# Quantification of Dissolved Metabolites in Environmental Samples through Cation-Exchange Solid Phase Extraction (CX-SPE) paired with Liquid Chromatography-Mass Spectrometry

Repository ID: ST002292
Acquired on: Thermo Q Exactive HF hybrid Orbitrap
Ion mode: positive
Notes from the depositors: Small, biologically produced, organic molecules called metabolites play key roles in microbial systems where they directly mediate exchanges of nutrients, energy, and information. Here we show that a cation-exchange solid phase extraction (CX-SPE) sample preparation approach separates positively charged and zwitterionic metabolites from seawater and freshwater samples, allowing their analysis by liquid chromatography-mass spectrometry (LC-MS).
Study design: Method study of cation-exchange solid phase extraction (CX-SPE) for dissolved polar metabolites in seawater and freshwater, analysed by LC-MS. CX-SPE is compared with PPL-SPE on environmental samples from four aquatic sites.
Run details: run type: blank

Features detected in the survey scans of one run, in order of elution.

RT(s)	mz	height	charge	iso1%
479	105.034	1.7e4	-	-
479	397.580	1.5e4	-	-
480	475.143	3.8e4	-	-
480	141.034	3.1e4	-	-
480	561.082	2.7e4	-	-
480	224.100	2.3e4	-	-
480	512.503	2.0e4	-	-
480	216.124	1.6e4	-	-
481	174.055	2.8e4	-	-
481	590.063	2.7e4	-	-
481	295.058	2.2e4	-	-
481	506.206	2.1e4	-	-
481	97.065	1.9e4	-	-
481	155.082	1.6e4	-	-
482	235.913	1.9e4	-	-
482	128.071	1.8e4	-	-
482	113.046	1.7e4	-	-
482	111.081	1.5e4	-	-
482	461.139	1.1e5	1	22
482	105.045	1.0e5	-	-
482	100.051	4.9e4	-	-
482	368.600	3.5e4	-	-
482	340.619	2.9e4	-	-
482	580.687	2.4e4	-	-
482	158.118	2.4e4	-	-
482	227.237	2.2e4	-	-
482	170.081	2.1e4	-	-
482	108.056	2.0e4	-	-
482	154.097	2.0e4	-	-
482	218.936	1.9e4	-	-
482	184.108	1.9e4	-	-
482	304.175	1.8e4	-	-
482	247.166	1.8e4	-	-
482	351.991	1.8e4	-	-
482	121.076	1.7e4	-	-
482	312.144	1.7e4	-	-
482	211.867	1.6e4	-	-
482	173.071	1.5e4	-	-
483	164.045	6.6e4	-	-
483	452.322	2.1e4	-	-
483	169.061	2.1e4	-	-
483	123.081	2.1e4	-	-
483	185.129	2.1e4	-	-
484	354.336	2.2e4	-	-
485	261.121	2.0e4	-	-
485	256.264	1.8e4	-	-
485	226.108	1.7e4	-	-
486	233.915	2.0e4	-	-
486	156.102	1.6e4	-	-
487	112.062	4.1e4	-	-
487	101.108	2.0e4	-	-
487	148.112	1.9e4	-	-
487	215.088	1.8e4	-	-
488	112.040	9.5e4	-	-
488	106.065	2.1e4	-	-
488	158.096	1.8e4	-	-
488	312.041	1.7e4	-	-
488	233.112	1.7e4	-	-
489	126.077	3.2e4	-	-
489	227.234	2.4e4	-	-
489	92.071	2.0e4	-	-
489	140.107	1.9e4	-	-
489	144.081	1.8e4	-	-
489	136.076	1.8e4	-	-
489	198.112	1.7e4	-	-
490	167.045	2.8e4	-	-
490	120.081	2.0e4	-	-
490	127.062	1.9e4	-	-
490	170.165	1.8e4	-	-
491	315.158	3.7e4	-	-
491	121.040	3.4e4	-	-
491	243.134	2.3e4	-	-
491	244.118	1.7e4	-	-
491	205.061	1.6e4	-	-
491	371.229	1.6e4	-	-
492	578.274	1.1e5	-	-
492	136.022	5.8e4	-	-
492	153.066	3.4e4	-	-
492	133.064	3.1e4	-	-
492	186.222	2.9e4	-	-
492	210.113	2.9e4	-	-
492	160.108	2.7e4	-	-
492	317.171	2.5e4	-	-
492	358.162	2.4e4	-	-
492	170.118	2.1e4	-	-
492	84.045	2.0e4	-	-
492	159.031	2.0e4	-	-
492	372.961	1.6e4	-	-
492	82.053	1.6e4	-	-
492	179.118	1.5e4	-	-
493	337.983	5.2e4	-	-
493	335.986	3.9e4	-	-
493	526.097	3.5e4	-	-
493	602.662	2.9e4	-	-
494	105.045	8.4e4	-	-
494	162.113	5.3e4	-	-
494	128.071	2.1e4	-	-
494	86.097	1.9e4	-	-
494	326.160	1.9e4	-	-
495	547.073	5.5e4	1	43
495	124.897	4.4e4	-	-
496	126.895	3.2e4	-	-
497	188.128	1.9e4	-	-
497	316.188	1.7e4	-	-
497	536.165	1.7e4	-	-
497	266.173	1.6e4	-	-
497	68.462	1.5e4	-	-
497	140.034	6.9e4	-	-
497	497.118	3.6e4	-	-
497	496.119	2.9e4	-	-
497	226.211	2.4e4	-	-
497	175.098	2.3e4	-	-
497	109.102	2.0e4	-	-
497	98.061	2.0e4	-	-
498	186.027	2.9e4	-	-
498	245.150	1.5e4	-	-
499	126.077	3.3e4	-	-
499	115.050	2.1e4	-	-
499	169.097	2.0e4	-	-
499	170.100	1.7e4	-	-
499	163.087	1.6e4	-	-
500	138.969	2.1e4	-	-
500	382.201	2.1e4	-	-
500	132.066	2.0e4	-	-
501	173.092	1.7e4	-	-
501	215.088	1.7e4	-	-
501	170.027	1.7e4	-	-
502	142.061	1.0e5	-	-
502	105.045	9.8e4	-	-
502	106.053	6.0e4	-	-
502	146.081	2.1e4	-	-
502	134.118	2.1e4	-	-
502	88.022	1.8e4	-	-
502	141.102	1.6e4	-	-
504	438.179	1.8e4	-	-
504	182.081	1.5e4	-	-
504	156.102	1.5e4	-	-
505	398.125	2.2e4	-	-
505	352.260	1.8e4	-	-
506	551.211	2.4e4	-	-
506	540.534	2.0e4	-	-
506	475.644	1.9e4	-	-
506	244.134	1.9e4	-	-
506	289.176	1.5e4	-	-
507	369.102	2.9e4	-	-
507	580.687	2.7e4	-	-
507	434.039	2.5e4	-	-
507	180.113	2.0e4	-	-
507	149.060	1.9e4	-	-
507	164.107	1.7e4	-	-
507	101.108	1.5e4	-	-
508	153.102	2.0e4	-	-
508	227.175	1.7e4	-	-
509	272.152	1.8e4	-	-
509	523.232	1.7e4	-	-
510	180.109	2.1e4	-	-
510	207.124	1.8e4	-	-
510	115.123	1.7e4	-	-
510	403.233	1.6e4	-	-
511	131.045	5.3e4	-	-
511	368.601	3.1e4	-	-
511	382.201	1.8e4	-	-
511	184.108	1.6e4	-	-
512	153.027	6.3e4	-	-
512	189.066	2.5e4	-	-
512	438.179	1.7e4	-	-
512	178.986	1.7e4	-	-
513	462.143	2.2e4	-	-
514	133.063	3.2e4	-	-
514	315.301	1.9e4	-	-
514	132.056	1.6e4	-	-
514	215.088	1.6e4	-	-
514	496.221	1.5e4	-	-
515	613.246	4.8e4	-	-
515	474.646	3.3e4	-	-
515	379.172	3.1e4	-	-
515	448.164	3.0e4	-	-
515	143.154	3.0e4	-	-
515	349.994	2.7e4	-	-
515	430.021	2.5e4	-	-
515	163.075	2.5e4	-	-
515	229.199	2.3e4	-	-
515	230.056	2.3e4	-	-
515	463.136	2.2e4	-	-
515	170.027	1.8e4	-	-
515	167.118	1.7e4	-	-
515	398.579	1.7e4	-	-
516	154.061	8.2e4	-	-
516	106.053	5.2e4	-	-
516	475.143	4.8e4	-	-
516	469.704	2.3e4	-	-
516	135.044	1.9e4	-	-
516	154.086	1.9e4	-	-
516	227.175	1.7e4	-	-
516	257.165	1.8e4	-	-
517	84.045	2.0e4	-	-
518	78.956	2.4e4	-	-
518	187.144	2.3e4	-	-
518	150.091	1.6e4	-	-
518	85.040	1.6e4	-	-
520	105.045	8.6e4	-	-
520	456.156	2.9e4	-	-
520	112.062	2.8e4	-	-
520	188.128	2.3e4	-	-
520	351.991	1.9e4	-	-
520	67.030	1.7e4	-	-
520	226.211	1.7e4	-	-
520	108.045	1.5e4	-	-
521	106.053	5.2e4	-	-
521	429.198	2.8e4	-	-
521	561.082	2.5e4	-	-
521	398.125	1.9e4	-	-
521	168.065	1.6e4	-	-
521	140.107	1.6e4	-	-
521	175.108	1.6e4	-	-
522	412.390	8.1e4	-	-
522	275.277	3.0e4	-	-
522	133.063	2.7e4	-	-
522	252.025	2.4e4	-	-
522	379.591	2.1e4	-	-
522	532.721	2.1e4	-	-
522	128.071	2.0e4	-	-
522	96.058	1.9e4	-	-
522	149.060	1.5e4	-	-
523	236.081	6.1e4	-	-
523	155.054	5.7e4	-	-
523	257.152	5.4e4	-	-
523	181.033	4.1e4	-	-
523	314.018	2.7e4	-	-
523	98.985	2.7e4	-	-
523	135.017	2.5e4	-	-
523	219.047	2.2e4	-	-
523	120.081	2.1e4	-	-
523	140.071	1.8e4	-	-
523	316.188	1.7e4	-	-
524	212.033	1.3e5	-	-
524	152.057	3.7e4	-	-
524	140.959	2.4e4	-	-
524	397.397	1.8e4	-	-
524	181.170	1.7e4	-	-
524	166.086	1.7e4	-	-
524	220.133	1.6e4	-	-
524	182.081	1.5e4	-	-
525	105.045	8.4e4	-	-
525	177.036	3.0e4	-	-
525	89.060	1.7e4	-	-
525	189.074	1.6e4	-	-
526	136.022	5.2e4	-	-
526	231.040	4.9e4	-	-
526	92.071	2.0e4	-	-
526	195.113	1.7e4	-	-
527	183.965	9.6e4	-	-
527	385.197	3.6e4	-	-
527	86.097	1.5e4	-	-
528	105.045	8.9e4	-	-
528	606.140	5.1e4	-	-
528	340.619	2.8e4	-	-
528	525.653	2.7e4	-	-
528	420.108	2.2e4	-	-
529	96.056	1.5e5	-	-
529	236.150	1.4e5	-	-
529	273.146	1.4e5	-	-
529	195.088	1.4e5	-	-
529	120.056	1.4e5	-	-
529	141.066	1.3e5	-	-
529	123.056	1.3e5	-	-
529	257.150	1.3e5	-	-
529	200.139	1.3e5	-	-
529	155.082	1.3e5	-	-
529	230.140	1.2e5	-	-
529	228.124	1.2e5	-	-
529	121.076	1.2e5	-	-
529	233.115	1.2e5	-	-
529	169.097	1.2e5	-	-
529	107.061	1.1e5	-	-
529	243.135	1.1e5	-	-
529	252.145	1.1e5	-	-
529	215.104	1.1e5	-	-
529	135.067	1.0e5	-	-
529	239.150	9.8e4	-	-
529	244.119	9.1e4	-	-
529	100.040	9.1e4	-	-
529	217.108	8.6e4	-	-
529	139.050	8.5e4	-	-
529	68.050	7.7e4	-	-
529	284.162	6.8e4	-	-
529	157.134	6.5e4	-	-
529	153.066	6.3e4	-	-
529	279.158	6.1e4	-	-
529	130.061	5.9e4	-	-
529	119.090	5.8e4	-	-
529	76.076	5.6e4	-	-
529	176.139	5.5e4	-	-
529	114.055	5.3e4	-	-
529	146.118	5.3e4	-	-
530	226.108	2.9e4	-	-
530	227.227	2.9e4	-	-
530	395.053	7.2e4	-	-
530	106.053	5.4e4	-	-
530	371.092	2.9e4	-	-
531	256.107	5.0e4	-	-
532	180.102	3.9e4	-	-
533	467.147	6.1e4	-	-
533	550.709	4.2e4	-	-
533	143.154	2.3e4	-	-
533	243.149	2.1e4	-	-
533	218.936	2.1e4	-	-
533	139.988	1.9e4	-	-
533	289.176	1.8e4	-	-
533	506.040	1.8e4	-	-
533	170.100	1.8e4	-	-
533	152.057	1.6e4	-	-
534	313.143	2.5e4	-	-
534	180.160	2.4e4	-	-
534	429.198	2.2e4	-	-
534	135.044	2.0e4	-	-
534	430.023	2.0e4	-	-
534	104.107	1.9e4	-	-
534	397.398	1.9e4	-	-
534	189.019	1.6e4	-	-
535	106.053	5.5e4	-	-
535	340.123	4.8e4	-	-
535	579.277	3.1e4	-	-
535	657.255	2.6e4	-	-
535	252.025	2.1e4	-	-
535	195.113	1.9e4	-	-
535	122.060	1.9e4	-	-
535	462.143	1.8e4	-	-
535	108.081	1.6e4	-	-
536	160.097	9.7e4	-	-
536	133.063	2.9e4	-	-
536	397.973	2.6e4	-	-
536	456.156	1.8e4	-	-
536	232.137	1.7e4	-	-
537	139.087	1.4e5	-	-
537	108.056	1.3e5	-	-
537	170.129	1.3e5	-	-
537	232.119	1.3e5	-	-
537	184.108	1.3e5	-	-
537	143.118	1.2e5	-	-
537	189.113	1.2e5	-	-
537	153.077	1.2e5	-	-
537	134.071	1.1e5	-	-
537	143.082	1.1e5	-	-
537	176.093	1.1e5	-	-
537	141.066	1.0e5	-	-
537	123.055	9.9e4	-	-
537	154.134	9.9e4	-	-
537	229.119	9.6e4	-	-
537	246.134	9.3e4	-	-
537	191.129	7.3e4	-	-
537	96.056	7.2e4	-	-
537	137.071	6.8e4	-	-
537	153.102	6.6e4	-	-
537	155.082	6.5e4	-	-
537	161.092	4.2e4	-	-
537	380.174	3.2e4	-	-
537	232.155	3.0e4	-	-
538	182.081	3.3e4	-	-
538	722.510	2.2e4	-	-
538	173.071	1.8e4	-	-
539	124.040	3.1e4	-	-
539	275.104	3.0e4	-	-
539	379.591	2.2e4	-	-
539	616.263	1.6e4	-	-
539	154.086	1.5e4	-	-
540	179.012	3.8e4	-	-
540	126.077	2.7e4	-	-
540	580.687	1.9e4	-	-
540	561.209	1.5e4	-	-
541	136.022	5.6e4	-	-
541	232.062	3.7e4	-	-
541	352.047	3.1e4	-	-
541	140.057	2.0e4	-	-
541	153.074	1.6e4	-	-
541	319.055	1.5e4	-	-
542	179.035	7.4e4	-	-
542	237.936	6.0e4	-	-
542	142.123	2.0e4	-	-
542	316.188	1.8e4	-	-
542	96.058	1.6e4	-	-
544	89.071	1.4e5	-	-
544	139.098	1.4e5	-	-
544	117.066	1.4e5	-	-
544	145.097	1.3e5	-	-
544	167.093	1.3e5	-	-
544	149.082	1.2e5	-	-
544	131.082	1.2e5	-	-
544	178.109	1.2e5	-	-
544	140.118	1.1e5	-	-
544	114.067	9.7e4	-	-
544	170.093	9.6e4	-	-
544	164.093	9.6e4	-	-
544	152.118	9.4e4	-	-
544	139.087	8.8e4	-	-
544	138.066	8.1e4	-	-
544	108.056	7.8e4	-	-
544	153.077	6.4e4	-	-
544	184.108	6.4e4	-	-
544	172.108	5.9e4	-	-
